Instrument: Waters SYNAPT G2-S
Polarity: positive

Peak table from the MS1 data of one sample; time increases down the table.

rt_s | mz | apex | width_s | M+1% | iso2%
1023 | 369.8316 | 1.3e3 | 52 | - | -
1023 | 385.8404 | 1.2e3 | 59 | - | -
1023 | 379.8210 | 7.0e2 | 70 | - | -
1023 | 462.2683 | 5.0e2 | 79 | 76 | -
1023 | 434.7785 | 4.5e2 | 75 | - | -
1023 | 552.7409 | 4.2e2 | 40 | - | -
1023 | 397.8317 | 4.1e2 | 16 | - | -
1023 | 364.8229 | 3.4e2 | 28 | - | -
1023 | 434.7452 | 3.2e2 | 20 | - | -
1023 | 402.7756 | 3.1e2 | 52 | - | -
1023 | 435.7833 | 2.9e2 | 75 | - | -
1023 | 361.8193 | 2.5e2 | 21 | - | -
1023 | 418.8784 | 2.1e2 | 39 | - | -
1023 | 507.7450 | 2.1e2 | 39 | - | -
1026 | 367.8332 | 1.2e3 | 28 | - | -
1026 | 350.8898 | 5.9e2 | 119 | - | -
1026 | 428.0345 | 5.8e2 | 59 | - | -
1026 | 664.1677 | 5.1e2 | 44 | - | -
1026 | 262.8608 | 5.0e2 | 44 | - | -
1026 | 437.8184 | 4.4e2 | 20 | - | -
1026 | 486.7566 | 3.7e2 | 138 | - | -
1026 | 457.7710 | 3.6e2 | 33 | - | -
1026 | 456.7592 | 3.1e2 | 88 | - | -
1026 | 475.8062 | 3.1e2 | 41 | - | -
1026 | 390.8179 | 3.0e2 | 24 | - | -
1026 | 447.7777 | 2.5e2 | 95 | - | -
1031 | 439.7909 | 6.3e2 | 72 | - | -
1031 | 309.8620 | 5.6e2 | 119 | - | -
1031 | 368.8324 | 5.0e2 | 47 | - | -
1031 | 403.8007 | 2.9e2 | 36 | - | -
1031 | 345.8609 | 2.7e2 | 35 | - | -
1031 | 334.8271 | 2.7e2 | 31 | - | -
1031 | 586.3034 | 2.3e2 | 28 | - | -
1031 | 616.6922 | 1.7e2 | 35 | - | -
1035 | 401.8038 | 6.0e2 | 118 | - | -
1035 | 285.8841 | 5.4e2 | 48 | - | -
1035 | 468.7504 | 3.2e2 | 55 | - | -
1035 | 467.7921 | 3.1e2 | 48 | - | -
1035 | 376.8539 | 3.0e2 | 28 | - | -
1035 | 501.7567 | 2.7e2 | 83 | - | -
1035 | 556.7280 | 2.5e2 | 32 | - | -
1035 | 584.7159 | 2.3e2 | 35 | - | -
1035 | 441.2974 | 2.0e2 | 50 | - | -
1035 | 447.8002 | 1.8e2 | 54 | - | -
1035 | 643.2858 | 1.6e2 | 32 | - | -
1035 | 486.7319 | 1.5e2 | 35 | - | -
1039 | 387.8402 | 2.3e2 | 35 | - | -
1039 | 451.7481 | 1.9e2 | 27 | - | -
1043 | 335.8578 | 7.5e2 | 31 | - | -
1043 | 324.8323 | 5.8e2 | 47 | - | -
1043 | 301.8420 | 4.9e2 | 39 | - | -
1043 | 419.7785 | 4.2e2 | 39 | - | -
1043 | 386.8062 | 3.3e2 | 24 | - | -
1043 | 395.7893 | 3.3e2 | 63 | - | -
1043 | 602.7315 | 2.9e2 | 105 | - | -
1043 | 325.8414 | 2.6e2 | 24 | - | -
1043 | 437.8261 | 2.4e2 | 39 | - | -
1043 | 389.8025 | 2.3e2 | 39 | - | -
1043 | 464.7712 | 1.9e2 | 39 | - | -
1046 | 397.7933 | 6.2e2 | 32 | - | -
1046 | 224.9101 | 3.6e2 | 42 | - | -
1046 | 464.0770 | 3.2e2 | 52 | - | -
1046 | 527.1581 | 2.7e2 | 34 | - | -
1046 | 546.7294 | 2.3e2 | 55 | - | -
1046 | 508.1046 | 2.3e2 | 59 | - | -
1046 | 469.7585 | 2.1e2 | 16 | - | -
1051 | 407.8174 | 8.4e2 | 31 | - | -
1051 | 469.7925 | 5.0e2 | 121 | - | -
1051 | 363.8569 | 4.8e2 | 31 | - | -
1051 | 324.8370 | 4.7e2 | 40 | - | -
1051 | 325.8320 | 4.2e2 | 47 | - | -
1051 | 447.8081 | 3.8e2 | 316 | - | -
1051 | 461.7722 | 3.6e2 | 81 | - | -
1051 | 547.7334 | 3.3e2 | 19 | - | -
1051 | 269.8777 | 2.0e2 | 39 | - | -
1051 | 596.7090 | 1.6e2 | 15 | - | -
1054 | 345.8556 | 5.0e2 | 19 | - | -
1054 | 424.7926 | 4.0e2 | 63 | - | -
1054 | 295.8671 | 3.6e2 | 59 | - | -
1054 | 357.8475 | 3.4e2 | 44 | - | -
1054 | 314.8730 | 2.5e2 | 35 | - | -
1054 | 519.3236 | 2.2e2 | 27 | - | -
1059 | 335.8628 | 9.9e2 | 86 | 24 | -
1059 | 437.8196 | 4.0e2 | 89 | - | -
1059 | 394.7919 | 3.4e2 | 40 | - | -
1059 | 400.8082 | 3.3e2 | 51 | - | -
1059 | 387.8361 | 3.1e2 | 31 | - | -
1059 | 317.8165 | 3.0e2 | 19 | - | -
1059 | 387.8012 | 3.0e2 | 57 | - | -
1059 | 477.7726 | 2.8e2 | 189 | - | -
1062 | 365.0989 | 4.4e2 | 39 | - | -
1062 | 363.8169 | 3.8e2 | 54 | - | -
1062 | 479.7461 | 3.6e2 | 34 | - | -
1062 | 484.7652 | 2.9e2 | 93 | - | -
1062 | 463.7692 | 2.9e2 | 51 | - | -
1062 | 439.7999 | 2.6e2 | 39 | - | -
1062 | 414.7939 | 2.4e2 | 19 | - | -
1062 | 380.8273 | 2.2e2 | 44 | - | -
1065 | 469.7852 | 5.7e2 | 118 | - | -
1065 | 552.7468 | 5.6e2 | 91 | - | -
